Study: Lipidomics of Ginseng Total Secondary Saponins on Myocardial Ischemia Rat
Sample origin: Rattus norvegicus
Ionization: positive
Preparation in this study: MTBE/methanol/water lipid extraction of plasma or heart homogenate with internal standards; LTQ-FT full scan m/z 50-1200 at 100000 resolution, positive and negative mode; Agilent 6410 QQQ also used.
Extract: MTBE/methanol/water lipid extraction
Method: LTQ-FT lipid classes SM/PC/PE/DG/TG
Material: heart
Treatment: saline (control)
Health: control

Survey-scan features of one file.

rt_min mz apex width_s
7.22 597.303 1.0e4 7
7.27 603.293 9.0e3 5
7.28 638.329 1.6e5 6
7.28 643.285 5.0e4 6
7.28 570.283 3.8e4 6
7.28 621.303 3.5e4 5
7.28 522.283 1.3e4 4
7.28 478.322 1.0e4 9
7.28 665.266 8.8e3 6
7.28 592.265 7.8e3 5
7.33 546.282 3.2e4 5
7.33 482.324 8.1e3 3
7.35 494.324 4.5e4 6
7.42 614.329 1.8e4 6
7.43 643.284 2.4e4 5
7.45 638.329 7.9e4 5
7.45 621.303 2.1e4 4
7.45 603.292 1.3e4 6
7.46 590.321 4.6e4 6
7.46 520.324 2.4e4 7
7.48 568.340 5.0e5 7
7.51 542.322 7.3e4 6
7.53 520.340 1.6e6 6
7.53 1039.673 1.2e5 6
7.53 521.330 1.7e4 5
7.54 1063.673 1.5e5 5
7.54 566.322 4.6e4 4
7.54 544.323 2.7e4 5
7.56 1087.674 1.2e5 5
7.56 545.329 1.6e4 5
7.57 544.339 2.4e6 5
7.57 526.293 6.7e5 6
7.57 1069.626 1.7e5 5
7.57 548.275 2.3e4 5
7.59 1051.578 1.6e5 5
7.63 1027.578 2.2e5 6
7.63 478.293 1.2e5 5
7.63 979.578 1.1e5 5
7.66 502.293 9.4e5 5
7.66 1003.578 3.8e5 5
7.66 568.340 3.1e5 5
7.68 524.275 4.1e4 5
7.69 1021.625 1.0e5 6
7.69 520.318 1.7e4 5
7.71 1045.625 9.6e4 11
7.71 1039.673 2.9e4 4
7.71 520.354 1.0e4 8
7.74 520.340 9.5e5 7
7.74 526.293 7.7e5 5
7.74 1051.578 1.1e5 5
7.74 1063.672 4.6e4 5
7.74 542.321 2.9e4 5
7.74 521.331 1.0e4 6
7.75 545.328 1.0e4 5
7.78 478.293 2.4e5 5
7.78 570.355 2.1e5 5
7.80 502.293 9.4e5 8
7.80 979.578 1.6e5 5
7.81 1003.578 3.8e5 5
7.81 503.284 9.8e3 6
7.84 524.275 5.1e4 8
7.84 502.305 1.0e4 5
7.86 1029.593 4.4e4 6
7.87 528.308 2.6e5 5
7.89 496.340 6.7e5 6
7.89 502.314 4.0e4 6
7.89 997.626 3.8e4 6
7.89 485.287 3.5e4 5
7.89 601.324 2.2e4 12
7.89 1023.642 2.2e4 5
7.89 584.298 1.3e4 7
7.91 518.322 3.8e4 5
7.91 701.493 1.5e4 10
7.92 514.293 1.7e5 6
7.92 546.355 1.3e5 6
7.92 577.325 4.4e4 5
7.92 992.599 3.5e4 4
7.92 560.298 2.5e4 4
7.92 496.328 2.4e4 6
7.94 570.355 7.7e4 6
7.94 497.266 3.7e4 6
8.00 902.551 3.8e4 5
8.01 528.308 2.6e5 6
8.01 490.293 1.5e5 6
8.01 454.293 1.4e5 6
8.01 466.293 8.3e4 6
8.01 473.266 6.8e4 5
8.01 926.552 6.0e4 5
8.01 449.266 3.7e4 6
8.01 976.567 3.2e4 6
8.01 1000.567 2.8e4 4
8.01 921.525 2.8e4 4
8.01 938.571 2.8e4 5
8.01 945.525 2.3e4 5
8.01 495.248 2.1e4 4
8.01 933.545 2.0e4 4
8.03 974.572 2.2e4 5
8.04 502.314 9.9e4 8
8.04 507.269 2.4e4 7
8.04 467.276 1.5e4 6
8.06 485.287 1.2e5 8
8.06 986.593 1.2e4 5
8.09 496.326 4.7e4 4
8.09 968.599 4.6e4 5
8.09 944.598 3.6e4 6
8.11 518.322 1.0e5 5
8.11 980.620 8.3e4 5
8.12 496.339 2.3e6 5
8.12 991.672 1.6e5 5
8.12 467.277 9.1e3 6
8.14 1017.689 5.6e4 5
8.14 1006.636 3.7e4 4
8.14 1023.642 2.2e4 6
8.17 522.355 1.2e6 8
8.17 511.303 1.2e5 8
8.17 529.333 5.0e4 8
8.17 949.625 4.0e4 5
8.17 1032.651 3.5e4 6
8.21 907.578 1.1e5 6
8.21 964.589 9.0e4 6
8.21 975.640 8.5e4 7
8.21 522.370 9.3e3 5
8.23 454.293 3.5e5 5
8.23 528.329 1.9e5 7
8.23 544.337 3.3e4 9
8.23 476.275 2.0e4 6
8.28 933.593 3.2e4 6
8.28 516.308 1.5e4 6
8.31 959.610 1.5e5 5
8.32 480.308 5.6e5 6
8.32 502.290 5.8e4 6
8.32 1007.610 2.1e4 5
8.34 1001.657 3.3e4 11
8.35 572.371 6.1e4 7
8.35 990.604 5.7e4 6
8.37 1021.600 1.3e4 5
8.38 1032.651 2.1e4 5
8.38 1038.626 1.3e4 4
8.40 528.329 1.5e5 7
8.40 511.303 1.4e5 7
8.40 533.285 3.2e4 6
8.40 493.293 2.1e4 6
8.40 1043.704 1.2e4 4
8.41 522.355 8.1e5 7
8.41 544.337 6.0e4 6
8.43 946.614 3.2e4 5
8.45 530.324 2.0e5 6
8.45 442.293 6.5e4 9
8.45 425.266 4.5e4 10
8.45 954.582 3.0e4 5
8.45 849.524 2.5e4 5
8.45 447.248 1.4e4 10
8.46 1009.626 4.2e4 4
8.51 959.609 9.3e4 6
8.51 904.567 6.2e4 7
8.51 548.371 2.5e4 6
8.51 926.549 1.7e4 7
8.52 480.308 3.3e5 7
8.52 572.371 3.0e4 7
8.54 502.290 4.5e4 7
8.55 403.233 6.4e4 5
8.55 425.215 2.9e4 4
8.55 458.384 1.7e4 5
8.62 530.324 2.2e5 8
8.62 552.306 3.6e4 8
8.65 704.265 6.6e4 33
8.65 510.355 5.9e4 6
8.65 712.194 4.9e4 32
8.65 645.211 3.5e4 32
8.68 548.371 1.9e4 6
8.73 484.400 1.8e4 12
8.73 440.373 1.7e4 7
8.74 468.308 9.3e4 8
8.74 685.234 1.2e4 30
8.74 901.556 1.1e4 4
8.79 451.282 4.9e4 7
8.79 473.264 2.5e4 8
8.79 713.248 1.6e4 19
8.79 506.324 9.6e3 6
8.79 538.314 9.3e3 5
8.81 644.207 1.0e5 28
8.81 705.268 2.7e4 32
8.82 618.361 7.7e4 7
8.82 601.334 5.1e4 8
8.82 623.316 2.9e4 6
8.82 583.324 2.2e4 5
8.87 518.324 2.0e4 7
8.87 728.168 1.1e4 18
8.87 501.298 7.6e3 7
8.90 526.314 8.2e4 5
8.90 712.245 4.2e4 18
8.90 548.296 1.4e4 4
8.90 706.273 9.1e3 9
8.92 814.577 3.5e4 13
8.92 701.493 3.0e4 17
8.92 425.214 1.3e4 11
8.93 679.511 2.5e4 16
8.95 524.371 2.1e5 6
8.97 546.353 2.6e4 5
9.03 428.373 1.5e4 8
9.03 556.340 8.0e3 3
9.05 482.324 8.0e4 7
9.08 504.306 1.9e4 7
9.16 524.371 2.2e6 7
9.16 546.353 2.3e5 7
9.16 886.634 1.4e4 7
9.17 1047.735 1.4e5 6
9.19 900.629 2.7e4 6
9.22 1005.688 1.1e5 6
9.28 482.324 1.4e6 7
9.28 963.641 3.8e5 6
9.28 985.622 3.9e4 6
9.29 504.306 9.8e4 7
9.29 701.493 3.0e4 12
9.31 644.207 2.5e4 13
9.31 526.288 1.2e4 7
9.33 814.577 3.0e4 15
9.34 486.415 1.5e4 7
9.34 712.195 1.4e4 9
9.36 509.264 2.1e4 8
9.36 550.387 1.8e4 7
9.37 466.389 9.8e3 8
9.39 487.282 9.9e3 7
9.44 442.389 4.0e4 9
9.44 508.340 2.1e4 9
9.44 485.264 1.1e4 9
9.48 905.587 1.1e5 5
9.48 463.282 1.5e4 7
9.50 470.324 2.8e5 6
9.50 453.297 1.7e5 6
9.50 475.279 7.3e4 7
9.50 922.614 4.3e4 5
9.50 927.569 4.0e4 6
9.50 435.287 3.7e4 5
9.50 540.329 1.9e4 6
9.50 809.622 1.3e4 11
9.50 696.537 1.2e4 16
9.50 793.598 8.7e3 21
9.52 497.261 1.5e4 8
9.55 705.268 8.1e3 8
9.58 468.405 2.4e4 6
9.58 712.194 8.4e3 5
9.63 686.573 3.8e4 6
9.63 685.576 1.2e4 4
9.64 691.528 1.9e4 6
9.66 538.387 2.9e4 6
9.71 425.214 1.3e4 14
9.74 496.340 2.1e4 12
9.74 712.245 8.5e3 10
9.77 927.661 8.5e3 12
9.79 494.420 2.0e4 9
9.84 738.604 6.8e4 5
9.84 679.511 3.9e4 31
9.84 743.559 3.1e4 5
9.84 461.264 2.5e4 8
9.84 792.595 2.2e4 30
9.84 737.608 1.6e4 5
9.84 439.282 1.6e4 7
9.84 403.233 1.3e4 5
9.92 591.296 9.8e3 4
9.99 468.405 9.2e3 8
10.07 439.133 1.1e4 6
10.09 654.331 1.7e4 6
10.10 552.402 1.4e4 4
10.17 510.355 1.4e4 6
10.17 425.215 1.2e4 14
10.17 712.245 8.3e3 38
10.22 470.420 3.0e4 10
10.35 496.436 1.9e4 10
10.40 425.214 9.9e3 6
10.45 701.493 1.1e5 25
10.45 403.233 2.7e4 5
10.45 644.208 1.1e4 12
10.45 704.265 1.0e4 10
10.45 696.537 9.4e3 16
10.47 814.577 1.0e5 8
10.47 566.418 2.2e4 4
10.47 927.661 1.5e4 8
10.47 524.371 1.2e4 4
10.47 809.622 9.5e3 13
10.47 603.268 9.1e3 5
10.49 717.466 8.3e3 12
10.57 733.452 9.4e3 6
10.60 535.351 1.2e4 8
10.60 484.436 9.7e3 14
10.63 717.457 2.3e5 4
10.63 467.313 1.1e5 6
10.63 489.295 9.2e4 8
10.63 738.387 3.3e4 5
10.63 449.303 2.4e4 4
10.65 644.208 1.2e4 8
10.66 484.340 4.2e4 8
10.66 505.269 1.4e4 6
10.79 403.233 5.1e4 10
10.79 425.215 1.8e4 13
10.79 603.269 1.4e4 8
10.79 413.266 9.5e3 13
10.86 545.402 8.5e3 8
10.90 814.577 8.1e4 12
10.90 680.515 3.3e4 11
10.90 498.452 1.3e4 14
10.90 927.662 1.2e4 10
10.92 442.389 5.6e4 7
10.92 447.344 2.7e4 7
10.92 696.538 2.1e4 5
10.92 793.599 2.0e4 10
10.92 463.319 1.9e4 6
10.97 792.595 4.1e4 11
10.97 816.585 7.8e3 11
10.98 942.546 2.3e5 11
10.98 925.520 1.3e5 10
10.98 679.511 8.1e4 11
10.98 947.502 4.0e4 11
10.98 809.622 2.4e4 10
10.98 524.467 1.6e4 9
10.98 907.509 1.5e4 8
10.98 928.663 8.0e3 7
11.03 969.485 8.6e3 12
11.06 815.491 8.4e3 14
11.08 803.543 2.4e5 8
11.08 517.387 1.3e4 7
11.09 429.240 7.7e4 9
11.09 819.517 4.4e4 8
11.11 477.394 1.8e4 10
11.12 798.587 1.1e5 9
11.12 495.404 2.3e4 8
11.14 413.266 1.3e5 9
11.14 454.293 4.7e4 9
11.16 403.233 3.7e4 13
11.27 463.378 1.2e5 5
11.27 880.510 4.3e4 5
11.27 944.563 2.8e4 7
11.27 863.483 2.1e4 9
11.27 927.536 2.0e4 7
11.27 485.360 1.7e4 3
11.27 425.215 1.5e4 16
11.27 455.296 1.0e4 7
11.27 404.236 9.1e3 5
11.35 930.525 2.7e4 4
11.35 835.521 1.5e4 4
11.36 942.546 2.6e5 7
11.36 925.520 1.3e5 7
11.36 814.577 7.0e4 7
11.36 947.502 2.9e4 7
11.41 679.511 9.1e4 11
11.41 792.595 6.7e4 10
11.41 473.318 4.1e4 4
11.41 490.345 3.8e4 4
11.41 944.552 3.4e4 7
11.41 809.621 3.3e4 8
11.41 856.510 3.1e4 5
11.41 696.537 2.8e4 7
11.41 927.526 1.2e4 7
11.42 905.680 1.3e4 8
11.47 882.525 7.2e5 15
11.47 865.498 4.2e5 15
11.47 887.480 8.7e4 16
11.47 599.503 5.2e4 15
11.47 441.262 1.7e4 12
11.53 903.454 8.5e3 6
11.56 600.506 1.9e4 9
11.58 909.462 1.5e4 6
11.59 883.491 9.0e3 17
11.61 868.509 2.7e4 10
11.62 801.552 1.2e5 5
11.69 908.540 1.9e4 6
11.69 869.512 1.1e4 7
11.70 680.514 3.8e4 6
11.75 793.598 2.6e4 9
11.76 675.543 1.2e5 5
11.76 828.553 4.0e4 5
11.76 927.661 2.4e4 8
11.76 891.514 1.8e4 9
11.78 865.498 3.3e5 5
11.78 878.569 1.8e5 5
11.78 701.493 8.9e4 9
11.78 786.506 6.9e4 5
11.79 804.553 8.5e5 5
11.79 887.480 2.8e5 5
11.79 826.535 1.1e5 5
11.79 754.537 1.0e5 5
11.79 804.804 8.8e3 7
11.81 778.537 2.3e5 5
11.81 814.577 1.4e5 9
11.82 701.559 6.1e5 4
11.84 780.553 6.9e5 5
11.84 802.534 5.9e4 4
11.84 867.515 3.9e4 8
11.88 854.568 6.1e5 5
11.88 719.514 7.7e4 5
11.90 884.542 5.7e4 9
11.93 754.538 1.3e5 5
11.93 415.284 5.9e4 5
11.93 738.506 3.3e4 4
11.94 830.568 2.0e6 5
11.94 852.551 8.2e4 5
11.98 788.543 1.2e5 5
11.98 762.506 2.7e4 9
11.99 896.540 9.7e4 5
11.99 599.503 2.9e4 6
